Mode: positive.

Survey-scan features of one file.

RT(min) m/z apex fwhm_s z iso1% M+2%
3.68 273.955 5.2e3 5 - - -
3.68 744.060 4.9e3 3 - - -
3.68 892.073 4.7e3 3 - - -
3.68 798.932 4.0e3 3 3 114 -
3.68 637.773 3.5e3 2 - - -
3.69 547.782 7.7e3 2 2 55 -
3.69 147.034 5.0e3 75 - - -
3.69 282.907 3.9e3 9 - - -
3.69 741.061 3.8e3 2 - - -
3.69 566.755 3.6e3 2 - - -
3.70 278.027 3.4e3 54 - - -
3.71 218.151 7.1e3 8 - - -
3.72 218.974 4.6e3 14 - - -
3.72 255.945 1.4e4 3 - - -
3.72 236.999 6.1e3 15 - - -
3.73 199.187 5.3e3 22 - - -
3.73 814.833 3.5e3 2 - - -
3.73 239.966 1.0e4 46 1 23 -
3.73 272.933 9.9e3 14 - - -
3.73 272.200 3.4e3 1 - - -
3.74 255.942 1.4e4 5 - - -
3.74 337.227 9.8e3 2 - - -
3.75 257.975 5.0e3 7 - - -
3.76 837.465 3.9e3 2 - - -
3.76 837.255 3.7e3 2 - - -
3.77 946.301 7.2e3 2 - - -
3.77 837.653 4.3e3 2 - - -
3.77 788.588 3.8e3 2 - - -
3.77 914.697 1.8e4 2 - - -
3.77 761.579 1.8e4 3 - - -
3.77 913.695 1.5e4 2 - - -
3.77 768.246 1.3e4 2 3 72 -
3.77 921.686 1.1e4 2 - - -
3.77 768.077 9.8e3 3 3 135 -
3.77 788.926 9.1e3 2 3 85 -
3.77 921.481 8.0e3 2 - - -
3.77 946.704 7.9e3 3 - - -
3.77 788.752 6.9e3 2 2 111 -
3.77 922.081 6.4e3 3 - - -
3.77 765.582 6.1e3 1 - - -
3.77 765.739 6.0e3 2 - - -
3.77 946.905 5.6e3 2 - - -
3.77 773.165 5.5e3 2 - - -
3.77 773.415 5.2e3 2 - - -
3.77 653.218 4.1e3 2 - - -
3.77 922.285 4.1e3 3 - - -
3.77 747.203 3.6e3 3 - - -
3.78 921.892 8.9e3 2 - - -
3.78 946.500 8.6e3 2 - - -
3.78 658.634 5.0e3 3 - - -
3.78 918.687 4.6e3 2 - - -
3.78 789.427 4.1e3 3 - - -
3.78 765.905 4.0e3 1 - - -
3.78 947.117 3.8e3 2 - - -
3.78 658.499 3.7e3 2 - - -
3.78 658.921 3.5e3 2 - - -
3.78 653.067 3.5e3 2 - - -
3.78 255.945 1.4e4 12 - - -
3.78 922.091 5.1e3 3 - - -
3.79 237.002 5.5e3 2 - - -
3.79 664.939 3.5e3 2 - - -
3.79 385.145 1.4e4 3 1 19 -
3.79 273.951 5.0e3 14 - - -
3.79 401.113 3.5e3 2 - - -
3.79 219.896 3.4e3 8 - - -
3.80 165.046 7.4e3 91 - - -
3.80 732.557 4.0e3 9 - - -
3.80 90.526 4.4e3 48 - - -
3.81 218.151 6.2e3 8 - - -
3.81 167.549 4.6e3 24 - - -
3.81 440.260 4.0e3 8 - - -
3.82 204.175 5.4e3 2 - - -
3.82 844.056 9.7e3 2 - - -
3.82 844.452 6.5e3 2 - - -
3.82 844.654 5.2e3 2 - - -
3.82 871.717 4.3e3 3 - - -
3.83 844.258 1.2e4 2 - - -
3.83 398.762 5.6e3 25 - - -
3.83 255.010 3.7e3 23 - - -
3.83 843.850 3.5e3 2 - - -
3.84 315.177 4.7e3 3 - - -
3.84 232.930 7.5e3 3 - - -
3.84 732.549 4.1e3 2 - - -
3.85 389.250 3.4e3 4 - - -
3.86 866.870 5.7e3 2 - - -
3.86 317.211 1.2e4 3 1 23 -
3.86 759.569 6.4e3 26 - - -
3.86 273.951 4.4e3 3 - - -
3.87 393.224 1.9e4 3 1 21 -
3.87 409.190 9.2e3 3 - - -
3.87 335.221 7.3e3 3 - - -
3.88 758.567 1.4e4 24 - - -
3.89 732.559 4.2e3 8 - - -
3.89 478.328 3.6e3 23 - - -
3.90 272.933 8.6e3 25 - - -
3.90 218.151 6.2e3 6 - - -
3.91 273.955 4.4e3 2 - - -
3.92 784.581 6.7e3 10 - - -
3.92 780.548 4.6e3 13 - - -
3.92 786.442 3.5e3 3 - - -
3.93 786.594 5.9e3 10 - - -
3.93 126.993 5.4e3 2 - - -
3.93 237.002 5.4e3 3 - - -
3.94 806.573 4.3e3 8 - - -
3.94 760.579 8.0e3 15 - - -
3.94 785.580 5.1e3 5 - - -
3.95 782.564 5.8e3 27 - - -
3.95 288.218 4.0e3 1 - - -
3.95 219.899 3.5e3 8 - - -
3.98 688.509 6.0e3 2 - - -
3.98 797.274 5.8e3 3 - - -
3.99 891.013 5.2e3 3 - - -
4.01 198.939 2.1e4 1 - - -
4.01 316.052 1.9e4 2 - - -
4.01 188.917 1.2e4 1 - - -
4.01 273.953 6.9e3 45 - - -
4.01 302.931 5.3e3 2 - - -
4.02 126.993 4.9e3 2 - - -
4.03 808.581 3.8e3 10 - - -
4.03 218.974 3.6e3 18 - - -
4.04 199.186 4.7e3 8 - - -
4.04 414.335 6.0e3 2 - - -
4.04 126.989 4.5e3 3 - - -
4.05 218.151 5.2e3 5 - - -
4.05 141.960 5.0e3 3 - - -
4.05 806.559 3.6e3 3 - - -
4.05 780.065 3.5e3 2 - - -
4.07 847.116 4.6e3 3 3 77 -
4.07 847.285 3.4e3 2 - - -
4.08 255.945 9.6e3 3 - - -
4.08 781.560 9.7e3 2 - - -
4.09 785.583 4.2e3 3 - - -
4.10 760.585 6.4e3 10 - - -
4.10 810.591 3.8e3 4 - - -
4.11 427.264 7.3e3 3 - - -
4.11 512.197 5.6e3 16 - - -
4.12 366.138 5.7e3 14 - - -
4.12 797.166 4.5e3 3 - - -
4.13 296.116 9.6e3 2 - - -
4.14 299.110 7.9e3 3 - - -
4.16 237.002 5.3e3 3 - - -
4.16 916.166 4.0e3 3 - - -
4.17 282.907 3.5e3 3 - - -
4.17 375.237 5.4e3 2 - - -
4.18 759.220 4.0e3 2 - - -
4.20 213.144 9.7e3 2 - - -
4.20 758.567 4.8e3 10 - - -
4.20 357.134 4.7e3 4 - - -
4.21 255.010 3.7e3 14 - - -
4.22 165.044 7.3e3 3 - - -
4.22 487.152 4.7e3 2 - - -
4.23 261.107 7.8e3 2 - - -
4.23 226.178 5.8e3 2 - - -
4.23 237.002 5.5e3 2 - - -
4.24 307.182 4.1e3 1 - - -
4.24 786.582 3.6e3 4 - - -
4.26 851.872 4.9e3 3 - - -
4.26 356.072 3.9e3 3 - - -
4.26 216.950 3.4e3 5 - - -
4.27 290.074 1.0e4 4 - - -
4.27 188.127 7.3e3 2 - - -
4.27 482.142 5.9e3 2 - - -
4.27 929.313 5.4e3 3 - - -
4.27 929.137 5.4e3 2 - - -
4.27 219.899 3.5e3 5 - - -
4.28 282.903 3.9e3 7 - - -
4.28 202.216 1.0e4 2 1 15 -
4.28 292.073 4.9e3 4 - - -
4.29 851.789 4.6e3 4 - - -
4.30 987.740 4.4e3 2 2 86 -
4.30 282.907 3.6e3 5 - - -
4.31 353.228 5.0e3 3 - - -
4.31 987.991 4.5e3 2 - - -
4.31 163.075 4.1e3 3 - - -
4.32 219.896 3.9e3 4 - - -
4.34 290.945 3.9e3 4 - - -
4.34 262.236 1.4e4 2 - - -
4.35 199.185 1.1e4 3 - - -
4.36 255.942 1.2e4 18 - - -
4.38 282.903 3.8e3 7 - - -
4.38 244.225 3.5e3 2 - - -
4.38 226.215 3.6e3 3 - - -
4.39 245.135 5.6e3 2 - - -
4.39 323.079 4.2e3 3 - - -
4.40 163.075 6.3e3 3 - - -
4.40 323.083 3.8e3 3 - - -
4.40 310.965 4.6e3 3 - - -
4.40 287.948 4.6e3 3 - - -
4.40 289.947 3.7e3 2 - - -
4.41 216.098 6.4e3 3 - - -
4.41 246.151 4.7e3 3 - - -
4.42 181.084 4.7e3 2 - - -
4.43 210.184 5.0e3 3 - - -
4.44 90.526 4.1e3 5 - - -
4.46 255.010 3.7e3 4 - - -
4.47 229.139 3.5e3 3 - - -
4.48 256.954 3.7e3 17 - - -
4.49 90.507 3.8e3 2 - - -
4.49 165.046 7.7e3 48 - - -
4.49 760.585 3.6e3 8 - - -
